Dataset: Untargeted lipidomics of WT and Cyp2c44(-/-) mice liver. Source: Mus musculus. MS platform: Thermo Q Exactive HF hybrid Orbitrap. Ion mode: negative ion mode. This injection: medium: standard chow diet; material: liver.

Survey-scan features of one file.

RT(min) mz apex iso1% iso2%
5.75 299.1512 2.9e5 - -
5.75 357.1564 2.9e5 - -
5.75 499.3654 2.9e5 - -
5.75 417.1780 2.9e5 - -
5.75 786.4573 2.9e5 57 -
5.75 557.4063 2.8e5 - -
5.75 417.2141 2.8e5 - -
5.75 520.3044 2.8e5 - -
5.75 459.2245 2.8e5 - -
5.75 331.1773 2.8e5 - -
5.75 387.1671 2.8e5 - -
5.75 355.2862 2.7e5 - -
5.75 665.4996 2.7e5 - -
5.75 499.4016 2.7e5 - -
5.75 507.3696 2.6e5 - -
5.75 261.0982 2.6e5 - -
5.75 309.1740 2.6e5 - -
5.75 445.2455 2.6e5 - -
5.75 469.3918 2.5e5 - -
5.75 293.1791 2.5e5 - -
5.75 375.2033 2.5e5 - -
5.75 385.1883 2.5e5 - -
5.75 445.2087 2.5e5 - -
5.75 497.3502 2.5e5 - -
5.75 431.2295 2.5e5 - -
5.75 592.3259 2.5e5 - -
5.75 611.4176 2.5e5 - -
5.75 697.4897 2.5e5 - -
5.75 523.3656 2.4e5 - -
5.75 347.1358 2.4e5 - -
5.75 657.4574 2.4e5 - -
5.75 289.0937 2.4e5 - -
5.75 455.3389 2.3e5 - -
5.75 299.1874 2.3e5 - -
5.75 333.1205 2.3e5 - -
5.75 341.2336 2.3e5 - -
5.75 409.2970 2.3e5 - -
5.75 627.4472 2.3e5 - -
5.75 451.3801 2.3e5 - -
5.75 627.4818 2.3e5 - -
5.75 215.0565 2.2e5 - -
5.75 473.2402 2.2e5 - -
5.75 711.5055 2.2e5 - -
5.75 695.4738 2.2e5 - -
5.75 491.3747 2.2e5 - -
5.75 341.2705 2.2e5 - -
5.75 399.3121 2.2e5 - -
5.75 505.2667 2.2e5 - -
5.75 678.3988 2.1e5 - -
5.75 621.4382 2.1e5 - -
5.75 483.3343 2.1e5 - -
5.75 419.2296 2.1e5 - -
5.75 217.0720 2.1e5 - -
5.75 397.2964 2.0e5 - -
5.75 513.3812 2.0e5 - -
5.75 655.4427 2.0e5 - -
5.75 391.1989 2.0e5 - -
5.75 333.1563 1.9e5 - -
5.75 269.1764 1.9e5 - -
5.75 669.4943 1.9e5 - -
5.75 413.1824 1.9e5 - -
5.75 651.4495 1.9e5 - -
5.75 543.3915 1.9e5 - -
5.75 405.2145 1.9e5 - -
5.75 353.2710 1.9e5 - -
5.75 489.2349 1.8e5 - -
5.75 681.4583 1.8e5 - -
5.75 674.3686 1.8e5 - -
5.75 845.5039 1.7e5 - -
5.75 665.4634 1.7e5 - -
5.75 874.4694 1.7e5 - -
5.75 231.1241 1.7e5 - -
5.75 361.1880 1.7e5 - -
5.75 385.1513 1.7e5 - -
5.75 285.1711 1.7e5 - -
5.75 227.1292 1.7e5 - -
5.75 371.2083 1.7e5 - -
5.75 725.4842 1.6e5 - -
5.75 653.4992 1.6e5 - -
5.75 723.5058 1.6e5 - -
5.75 443.1933 1.5e5 - -
5.75 357.2291 1.5e5 - -
5.75 283.1553 1.5e5 - -
5.75 713.5197 1.5e5 - -
5.77 417.2868 5.8e5 - -
5.77 425.3649 4.3e5 - -
5.77 692.4135 3.7e5 - -
5.77 443.3023 3.6e5 - -
5.77 686.3648 1.4e5 - -
5.77 667.4425 1.4e5 - -
5.79 426.3023 7.9e5 37 -
5.79 391.2442 4.8e5 - -
5.79 660.3892 1.8e5 - -
5.79 608.3568 1.2e5 - -
5.81 503.2509 2.2e5 - -
5.81 546.3685 1.6e5 - -
5.81 303.2338 1.0e5 - -
5.83 667.3084 3.6e5 - -
5.83 578.3463 3.5e5 - -
5.83 906.5379 2.6e5 52 -
5.83 494.3252 2.5e5 - -
5.85 602.3482 1.1e6 - -
5.85 683.3413 2.6e5 - -
5.85 638.3688 2.2e5 - -
5.85 726.3951 1.1e5 - -
5.85 888.5295 1.0e5 - -
5.87 604.3258 5.5e5 - -
5.89 704.4145 7.3e5 - -
5.89 590.3469 5.1e5 - -
5.89 481.3542 4.2e5 - -
5.89 680.4159 3.4e5 - -
5.89 508.3047 3.2e5 - -
5.89 511.3052 2.6e5 - -
5.89 672.3878 1.6e5 - -
5.89 728.4159 1.4e5 - -
5.89 325.1304 1.4e5 - -
5.90 415.2710 1.4e6 - -
5.90 525.4166 1.4e6 - -
5.90 608.3208 1.3e6 27 -
5.90 231.0876 1.1e6 - -
5.90 265.1483 1.0e6 - -
5.90 453.3593 9.8e5 26 -
5.90 481.3903 9.4e5 - -
5.90 473.2833 9.3e5 - -
5.90 323.2236 8.9e5 - -
5.90 523.4010 8.3e5 - -
5.90 283.1920 8.2e5 - -
5.90 614.3464 7.8e5 38 -
5.90 509.3854 7.8e5 - -
5.90 897.4936 7.6e5 52 -
5.90 331.1408 7.5e5 - -
5.90 287.1142 7.4e5 - -
5.90 539.3963 7.1e5 30 -
5.90 497.3857 6.9e5 30 -
5.90 696.3736 6.6e5 - -
5.90 315.1460 6.5e5 - -
5.90 465.3591 6.5e5 - -
5.90 792.4681 6.0e5 44 -
5.90 407.2810 6.0e5 - -
5.90 411.3124 6.0e5 - -
5.90 345.1562 5.8e5 - -
5.90 537.3208 5.8e5 - -
5.90 329.1616 5.7e5 - -
5.90 375.1670 5.6e5 - -
5.90 383.3176 5.6e5 - -
5.90 583.4220 5.5e5 - -
5.90 255.2332 5.5e5 - -
5.90 422.1413 5.4e5 32 -
5.90 301.1300 5.4e5 - -
5.90 469.3540 5.4e5 - -
5.90 715.3684 5.2e5 43 -
5.90 441.3594 5.2e5 - -
5.90 403.1983 5.1e5 - -
5.90 299.1144 5.0e5 - -
5.90 419.1936 4.8e5 - -
5.90 361.1516 4.5e5 - -
5.90 255.0878 4.5e5 - -
5.90 293.1799 4.4e5 - -
5.90 389.1831 4.4e5 - -
5.90 317.1612 4.3e5 - -
5.90 512.4043 4.2e5 - -
5.90 285.0986 4.2e5 - -
5.90 525.3817 4.2e5 - -
5.90 387.2037 4.1e5 - -
5.90 655.4790 4.0e5 - -
5.90 495.3709 4.0e5 - -
5.90 259.0826 4.0e5 - -
5.90 352.2865 3.9e5 - -
5.90 431.1928 3.9e5 - -
5.90 357.1566 3.9e5 - -
5.90 373.1516 3.9e5 - -
5.90 309.1746 3.8e5 - -
5.90 343.1407 3.7e5 - -
5.90 639.4479 3.6e5 - -
5.90 653.4274 3.6e5 - -
5.90 329.1253 3.6e5 - -
5.90 485.3855 3.6e5 - -
5.90 243.0876 3.5e5 - -
5.90 469.2811 3.4e5 - -
5.90 595.4221 3.4e5 - -
5.90 261.0983 3.4e5 - -
5.90 375.2035 3.3e5 - -
5.90 355.3227 3.3e5 - -
5.90 565.4112 3.3e5 - -
5.90 299.1872 3.2e5 - -
5.90 417.1779 3.2e5 - -
5.90 371.1720 3.2e5 - -
5.90 327.1460 3.2e5 - -
5.90 341.2703 3.2e5 - -
5.90 451.3433 3.1e5 - -
5.90 343.1767 3.1e5 - -
5.90 229.0719 3.1e5 - -
5.90 383.2813 3.1e5 - -
5.90 609.4377 3.1e5 - -
5.90 435.3485 2.9e5 - -
5.90 412.1120 2.9e5 - -
5.90 401.1823 2.9e5 - -
5.90 521.3856 2.9e5 - -
5.90 355.2863 2.9e5 - -
5.90 403.1624 2.9e5 - -
5.90 710.3895 2.9e5 - -
5.90 427.3796 2.9e5 - -
5.90 203.0565 2.9e5 - -
5.90 257.1397 2.9e5 - -
5.90 413.3284 2.8e5 - -
5.90 271.0828 2.8e5 - -
5.90 283.1192 2.8e5 - -
5.90 301.0938 2.8e5 - -
5.90 333.1566 2.7e5 - -
5.90 669.4220 2.7e5 - -
5.90 493.3179 2.7e5 - -
5.90 537.3816 2.7e5 - -
5.90 688.3838 2.6e5 - -
5.90 287.1506 2.6e5 - -
5.90 627.4469 2.6e5 - -
5.90 385.2970 2.6e5 - -
5.90 445.2087 2.6e5 - -
5.90 245.0670 2.5e5 - -
5.90 429.2868 2.5e5 - -
5.90 557.4069 2.4e5 - -
5.90 613.3352 2.4e5 - -
5.90 341.1252 2.4e5 - -
5.90 319.1406 2.3e5 - -
5.90 275.1504 2.3e5 - -
5.90 447.1887 2.3e5 - -
5.90 461.2039 2.2e5 - -
5.90 916.4814 2.1e5 - -
5.90 285.1713 2.1e5 - -
5.90 365.1376 2.1e5 - -
5.90 255.1240 2.1e5 - -
5.90 620.3576 2.0e5 - -
5.90 473.2402 2.0e5 - -
5.90 345.1201 2.0e5 - -
5.90 311.1511 2.0e5 - -
5.90 257.0671 2.0e5 - -
5.90 497.3501 2.0e5 - -
5.90 301.1665 2.0e5 - -
5.90 381.3020 1.9e5 - -
5.90 325.2393 1.9e5 - -
5.90 357.2292 1.9e5 - -
5.90 489.2351 1.8e5 - -
5.90 455.3027 1.7e5 - -
5.90 283.1555 1.6e5 - -
5.90 259.1553 1.6e5 - -
5.90 305.1249 1.6e5 - -
5.92 389.2472 9.7e5 - -
5.92 462.2998 8.1e5 25 -
5.92 604.3621 7.4e5 - -
5.92 439.3434 6.9e5 - -
5.92 397.2601 6.0e5 - -
5.92 580.3623 5.9e5 35 -
5.92 757.4149 5.9e5 39 -
5.92 530.3706 2.7e5 - -
5.92 978.5213 2.4e5 58 -
5.92 351.1220 1.3e5 - -
5.92 638.4713 1.3e5 - -
5.92 233.1033 1.3e5 - -
5.92 271.1917 1.2e5 - -
5.92 473.3406 1.2e5 - -
5.94 400.2868 5.0e5 39 -
5.94 628.3625 4.5e5 - -
5.94 241.1449 1.1e5 - -
5.96 716.4149 7.2e5 43 -
5.96 622.3365 5.1e5 - -
5.96 333.2210 4.6e5 - -
5.96 550.3162 2.5e5 - -
5.96 706.4273 1.9e5 - -
5.98 387.2761 1.1e6 - -
5.98 914.5423 7.9e5 51 -
5.98 343.2497 5.5e5 - -
5.98 640.3628 2.8e5 - -
5.98 904.5218 2.2e5 - -
5.98 668.3794 1.9e5 - -
5.98 818.4840 1.8e5 - -
5.98 954.5228 1.2e5 - -
5.98 932.5542 1.2e5 - -
5.98 923.5356 1.1e5 - -
6.00 559.3213 6.0e5 - -
6.00 465.3955 4.3e5 - -
6.00 367.3223 3.4e5 - -
6.00 736.4054 2.9e5 - -
6.00 463.2912 2.4e5 - -
6.00 215.1291 1.1e5 - -
6.02 464.3149 8.6e5 23 -
6.02 616.3627 2.0e5 - -
6.02 908.5524 1.0e5 - -
6.04 704.4148 1.2e6 40 -
6.04 603.3550 2.8e5 - -
6.04 812.4634 1.7e5 - -
6.06 694.4306 1.0e6 41 -
6.06 492.3105 5.4e5 - -
6.06 916.5570 3.3e5 - -
6.06 912.5282 2.0e5 53 -
6.06 1010.5105 1.8e5 - -
6.06 858.5172 1.5e5 - -
6.09 315.2340 1.1e6 - -
6.09 425.3283 1.0e6 28 -
6.09 415.2709 9.6e5 - -
6.09 299.2598 8.5e5 24 -
6.09 643.4754 7.8e5 - -
6.09 618.3427 7.8e5 40 -
6.09 739.3678 5.9e5 45 -
6.09 479.3750 5.9e5 - -
6.09 503.2507 2.0e5 - -
6.11 950.4893 1.2e6 37 19
6.11 636.3508 1.1e6 - -
6.11 725.3863 1.1e6 43 -
6.11 730.4310 1.0e6 36 -
6.11 265.1482 7.8e5 - -
6.11 606.3411 7.1e5 - -
6.11 413.2916 5.5e5 - -
6.11 592.3257 5.4e5 - -
6.11 597.4379 5.3e5 40 -
6.11 922.4580 4.9e5 52 -
6.11 626.3460 4.9e5 - -
6.11 859.4806 4.5e5 - -
6.11 738.4221 4.1e5 - -
6.11 900.4872 3.9e5 - -
6.11 429.2864 3.4e5 - -
6.11 585.4379 3.1e5 - -
6.11 453.2853 3.1e5 - -
6.11 472.1563 3.0e5 - -
6.11 415.1984 2.8e5 - -
6.11 768.4465 2.7e5 - -
6.11 341.2334 2.7e5 - -
6.11 679.4788 2.2e5 - -
6.11 564.3312 2.2e5 - -
6.11 385.1507 2.2e5 - -
6.11 241.0721 2.0e5 - -
6.11 638.4719 1.9e5 - -
6.11 695.4738 1.6e5 - -
6.13 682.3720 7.4e5 - -
6.13 514.1665 7.4e5 - -
6.13 842.4832 7.3e5 55 -
6.13 824.4736 7.3e5 34 -
6.13 677.4553 5.9e5 - -
6.13 479.2788 5.3e5 - -
6.13 724.4066 5.2e5 - -
6.13 844.4986 5.1e5 40 -
6.13 884.4930 4.8e5 56 -
6.13 653.4632 4.8e5 - -
6.13 674.3675 4.2e5 - -
6.13 479.3003 4.0e5 - -
6.13 309.1747 3.7e5 - -
6.13 469.3172 3.7e5 - -
6.13 841.4695 3.6e5 - -
6.13 489.3074 3.5e5 - -
6.13 897.4928 3.4e5 - -
6.13 850.4908 3.2e5 - -
6.13 261.0981 3.1e5 - -
6.13 359.1354 2.9e5 - -
6.13 485.3122 2.9e5 - -
6.13 461.2398 2.8e5 - -
6.13 660.3879 2.8e5 - -
6.13 523.4370 2.8e5 - -
6.13 385.2608 2.7e5 - -
6.13 633.3601 2.7e5 - -
6.13 771.4646 2.6e5 - -
6.13 433.2085 2.6e5 - -
6.13 800.4731 2.5e5 - -
6.13 475.2192 2.4e5 - -
6.13 685.5247 2.4e5 - -
6.13 816.4672 2.3e5 - -
6.13 919.5019 2.3e5 67 -
6.13 341.1246 2.1e5 - -
6.13 709.4895 2.1e5 - -
6.13 755.5335 2.1e5 - -
6.13 728.4142 2.1e5 - -
6.13 892.4803 2.0e5 - -
6.13 947.5353 1.9e5 - -
6.13 229.1448 1.6e5 - -
6.15 339.2330 1.2e6 - -
6.15 511.4009 1.1e6 - -
6.15 551.4327 1.1e6 36 -
6.15 523.4010 1.1e6 29 -
6.15 539.4325 1.0e6 40 -
6.15 754.3906 9.7e5 71 -
6.15 581.4426 9.5e5 41 -
6.15 567.4272 8.9e5 - -
6.15 509.3853 8.7e5 41 -
6.15 650.3676 7.4e5 - -
6.15 541.4117 7.1e5 - -
6.15 483.3697 6.8e5 31 -
6.15 481.4263 6.6e5 31 -
6.15 535.4373 6.3e5 35 -
6.15 473.2831 5.9e5 - -
6.15 549.4171 5.7e5 - -
6.15 379.3225 5.6e5 - -
6.15 611.4534 5.1e5 35 -
6.15 623.4531 4.9e5 - -
6.15 681.4946 4.5e5 55 -
6.15 607.4582 4.4e5 - -
6.15 389.1826 4.4e5 - -
6.15 403.1978 4.4e5 - -
6.15 621.4738 4.4e5 - -
6.15 367.2861 4.2e5 - -
6.15 465.3584 4.2e5 - -
6.15 641.4630 4.1e5 - -
6.15 840.4663 4.0e5 - -
6.15 477.2345 3.9e5 - -
